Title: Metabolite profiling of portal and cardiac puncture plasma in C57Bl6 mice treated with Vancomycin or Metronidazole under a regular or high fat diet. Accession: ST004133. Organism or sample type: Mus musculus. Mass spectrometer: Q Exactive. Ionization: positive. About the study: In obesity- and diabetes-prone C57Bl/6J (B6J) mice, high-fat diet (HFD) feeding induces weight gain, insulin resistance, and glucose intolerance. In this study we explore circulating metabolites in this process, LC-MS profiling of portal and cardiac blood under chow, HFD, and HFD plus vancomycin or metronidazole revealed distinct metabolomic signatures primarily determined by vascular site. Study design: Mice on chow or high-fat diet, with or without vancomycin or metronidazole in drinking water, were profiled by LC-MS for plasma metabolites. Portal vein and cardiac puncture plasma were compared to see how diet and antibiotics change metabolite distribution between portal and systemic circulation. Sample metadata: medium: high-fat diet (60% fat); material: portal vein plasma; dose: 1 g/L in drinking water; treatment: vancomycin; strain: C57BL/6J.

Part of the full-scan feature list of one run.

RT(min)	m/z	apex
1.69	513.339	7.6e6
1.69	462.303	4.5e7
1.69	445.277	4.4e7
1.70	517.334	3.9e6
1.71	534.361	1.3e7
1.71	389.266	8.8e6
1.71	448.288	8.0e6
1.71	431.261	7.5e6
1.71	371.255	5.6e6
1.71	434.272	2.0e7
1.72	417.246	9.1e6
1.72	520.345	8.6e7
1.72	485.308	2.5e7
1.72	460.288	2.0e7
1.72	503.319	9.8e6
1.72	525.301	4.8e6
1.73	506.330	2.5e7
1.73	420.256	9.4e6
1.73	403.230	8.7e6
1.73	489.303	7.6e6
1.74	432.256	1.3e7
1.74	475.288	1.0e7
1.74	446.272	9.3e6
1.74	389.214	8.1e6
1.74	406.241	7.8e6
1.74	471.292	6.6e6
1.74	492.314	3.7e7
1.74	497.269	3.2e6
1.75	457.277	1.1e7
1.75	392.225	3.7e6
1.76	303.214	1.7e7
1.76	285.204	1.3e7
1.76	443.261	1.2e7
1.76	418.240	6.1e6
1.76	478.298	2.4e7
1.76	404.224	5.2e6
1.77	464.283	2.0e7
1.77	289.199	1.9e7
1.77	447.256	4.2e6
1.77	429.245	1.2e7
1.77	271.189	1.1e7
1.77	241.178	4.3e6
1.78	259.189	1.0e7
1.78	450.267	9.2e6
1.78	415.229	5.1e6
1.79	275.183	4.0e8
1.79	257.173	2.7e8
1.79	343.245	9.2e7
1.79	361.256	9.1e7
1.79	171.101	2.3e7
1.79	292.210	1.6e7
1.79	189.111	1.2e7
1.80	125.095	6.9e6
1.80	297.165	1.5e7
1.80	383.238	9.2e6
1.80	436.251	6.7e6
1.80	401.214	5.5e6
1.80	387.199	3.5e6
1.81	415.209	4.2e7
1.81	432.235	3.2e7
1.81	243.157	1.7e7
1.81	212.019	1.7e7
1.81	329.230	1.2e7
1.81	347.240	7.3e6
1.82	261.168	1.8e7
1.82	119.085	3.7e6
1.82	136.021	3.3e6
1.82	226.179	4.5e6
1.83	338.339	4.7e6
1.83	422.236	3.5e6
1.83	355.206	1.3e7
1.83	269.134	4.5e6
1.84	461.271	5.5e6
1.84	315.214	3.3e8
1.84	229.142	7.5e7
1.84	247.152	4.4e7
1.84	333.225	3.5e7
1.84	350.251	8.1e6
1.84	378.282	6.3e6
1.84	264.179	4.9e6
1.84	213.147	7.7e6
1.84	318.225	4.0e6
1.84	387.178	3.8e6
1.85	290.194	5.2e6
1.86	301.199	4.1e7
1.86	319.209	2.1e7
1.86	215.127	1.3e7
1.86	336.235	4.7e6
1.87	460.213	8.5e6
1.87	233.137	7.3e6
1.87	276.179	4.8e6
1.87	374.140	3.5e6
1.88	265.002	1.9e7
1.88	216.122	1.8e7
1.88	199.095	1.1e7
1.88	287.183	2.9e8
1.88	322.220	1.2e7
1.88	201.111	8.8e6
1.88	327.175	7.7e6
1.88	315.132	6.9e6
